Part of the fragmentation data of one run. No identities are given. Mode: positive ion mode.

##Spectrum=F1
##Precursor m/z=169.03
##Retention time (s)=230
m/z	Abund %
152.0075	100
152.0700	16

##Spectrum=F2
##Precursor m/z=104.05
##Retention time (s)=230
m/z	Abund %
58.0662	5
60.0818	10
61.0407	100
104.0460	6

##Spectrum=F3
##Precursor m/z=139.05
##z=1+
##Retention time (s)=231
m/z	Abund %
83.0866	7
93.0457	5
121.0403	100
122.0437	4
139.0507	45

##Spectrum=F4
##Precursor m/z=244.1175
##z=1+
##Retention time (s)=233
m/z	Abund %
95.0501	6
112.0765	9
113.0603	49
114.0558	100
115.0393	8
115.0581	5
115.0770	4
130.9399	6
132.0659	45
177.0099	5
226.1081	5
244.1188	11

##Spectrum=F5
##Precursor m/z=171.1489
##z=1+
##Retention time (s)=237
m/z	Abund %
72.0454	27
83.0865	5
89.0718	56
171.1498	100

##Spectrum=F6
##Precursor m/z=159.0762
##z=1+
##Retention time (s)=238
m/z	Abund %
58.0662	11
60.0455	13
69.0343	4
69.0458	7
81.0454	14
84.0452	3
86.0613	4
87.0450	7
93.0456	45
94.0489	3
95.0612	7
96.0452	23
114.0554	24
123.0558	75
132.0659	44
141.0663	53
142.0699	3
156.8508	4
159.0769	100

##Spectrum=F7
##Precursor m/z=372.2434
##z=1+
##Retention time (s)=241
m/z	Abund %
197.9364	1
309.1846	2
337.1808	2
355.1917	8
372.2448	100

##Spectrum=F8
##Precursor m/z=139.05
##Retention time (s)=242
m/z	Abund %
83.0865	20
94.0295	29
95.0612	4
111.0560	35
112.0398	5
121.0402	100
122.0436	4
139.0506	95

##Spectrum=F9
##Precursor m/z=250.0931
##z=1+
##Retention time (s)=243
m/z	Abund %
98.9850	38
135.0557	6
137.0466	5
174.9929	5
232.0836	82
241.9884	10
250.0942	100

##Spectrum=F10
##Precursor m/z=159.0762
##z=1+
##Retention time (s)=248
m/z	Abund %
60.0455	21
93.0456	12
114.0556	11
123.0559	19
132.0661	100
133.0694	4
141.0667	11
159.0773	22

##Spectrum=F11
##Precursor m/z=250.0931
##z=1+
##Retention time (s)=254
m/z	Abund %
98.9849	46
232.0838	100
233.0870	6
250.0942	98

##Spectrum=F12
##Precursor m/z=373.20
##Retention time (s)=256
m/z	Abund %
105.0589	8
117.1217	9
213.8417	10
293.1537	12
309.1852	14
327.1981	14
337.1814	36
355.1907	100
373.1987	77

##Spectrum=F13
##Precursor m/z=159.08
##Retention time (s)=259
m/z	Abund %
60.0455	25
132.0660	100
159.0772	10

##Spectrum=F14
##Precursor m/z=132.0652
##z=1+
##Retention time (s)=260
m/z	Abund %
60.0454	100
73.0293	13
86.0608	5
91.0551	4
114.0556	9
132.0662	26

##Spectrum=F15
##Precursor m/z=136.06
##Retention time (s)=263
m/z	Abund %
56.9875	1
61.9983	1
99.1005	1
136.0619	100

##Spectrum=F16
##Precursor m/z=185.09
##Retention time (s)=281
m/z	Abund %
102.0922	55
103.0956	4
185.0928	100

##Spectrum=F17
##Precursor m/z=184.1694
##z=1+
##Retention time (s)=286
m/z	Abund %
102.0921	100
184.1704	40

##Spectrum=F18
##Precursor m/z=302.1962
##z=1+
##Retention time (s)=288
m/z	Abund %
62.0611	4
102.0921	56
123.1172	13
302.1969	100

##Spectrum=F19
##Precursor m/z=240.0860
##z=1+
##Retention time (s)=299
m/z	Abund %
60.0454	2
73.0293	12
89.0604	4
119.0496	3
120.0524	2
121.0289	9
142.1053	2
147.0438	3
160.8244	2
165.0551	23
168.0694	4
222.0766	40
240.0880	100

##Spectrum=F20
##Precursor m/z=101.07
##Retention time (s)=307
m/z	Abund %
58.0663	5
59.0615	100
60.0454	5
84.0817	12
101.0718	5

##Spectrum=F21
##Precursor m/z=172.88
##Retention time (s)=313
m/z	Abund %
72.0454	62
84.0453	58
89.0717	91
90.0754	46
113.0237	100
116.9794	55
126.0914	83
127.0612	42

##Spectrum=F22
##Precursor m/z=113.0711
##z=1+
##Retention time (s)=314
m/z	Abund %
68.0505	6
71.0614	63
95.0612	16
96.0691	39
113.0717	100

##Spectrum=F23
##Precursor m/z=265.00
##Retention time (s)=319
m/z	Abund %
72.0818	6
128.1335	5
188.1677	5
223.9776	60
241.9878	100
256.0037	30
265.0040	95

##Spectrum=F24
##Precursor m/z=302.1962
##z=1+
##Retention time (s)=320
m/z	Abund %
62.0611	5
102.0921	65
123.1174	15
302.1971	100

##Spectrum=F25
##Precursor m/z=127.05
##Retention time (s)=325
m/z	Abund %
69.0345	1
70.0297	2
72.0453	2
81.0341	1
81.0454	1
81.0708	1
82.0659	1
83.0613	4
84.0452	5
100.0401	1
108.0563	2
109.0402	7
109.0764	1
127.0507	100

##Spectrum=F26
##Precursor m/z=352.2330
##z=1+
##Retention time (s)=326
m/z	Abund %
103.0760	46
153.1272	17
259.1908	100
260.1940	14
271.1902	8
289.2014	36
335.2068	6

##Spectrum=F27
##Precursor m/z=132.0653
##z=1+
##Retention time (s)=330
m/z	Abund %
60.0454	100
68.0505	5
72.0453	7
73.0294	13
85.0293	4
86.0609	5
114.0556	11
132.0660	35

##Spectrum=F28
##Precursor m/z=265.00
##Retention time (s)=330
m/z	Abund %
223.9778	45
241.9883	100
256.0041	32

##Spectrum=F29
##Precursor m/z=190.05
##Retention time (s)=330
m/z	Abund %
149.0238	23
162.0554	47
190.0503	100

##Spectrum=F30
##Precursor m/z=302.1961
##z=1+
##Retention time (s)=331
m/z	Abund %
62.0611	4
102.0920	65
123.1173	14
302.1968	100

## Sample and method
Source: Bradyrhizobium
MS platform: Q Exactive
Preparation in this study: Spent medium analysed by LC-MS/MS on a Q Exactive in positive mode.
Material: spent medium
Treatment: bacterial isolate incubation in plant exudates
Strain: URHA0013
Method: Q Exactive, positive mode, LC-MS/MS
Dataset: Avena isolates exudates uptake
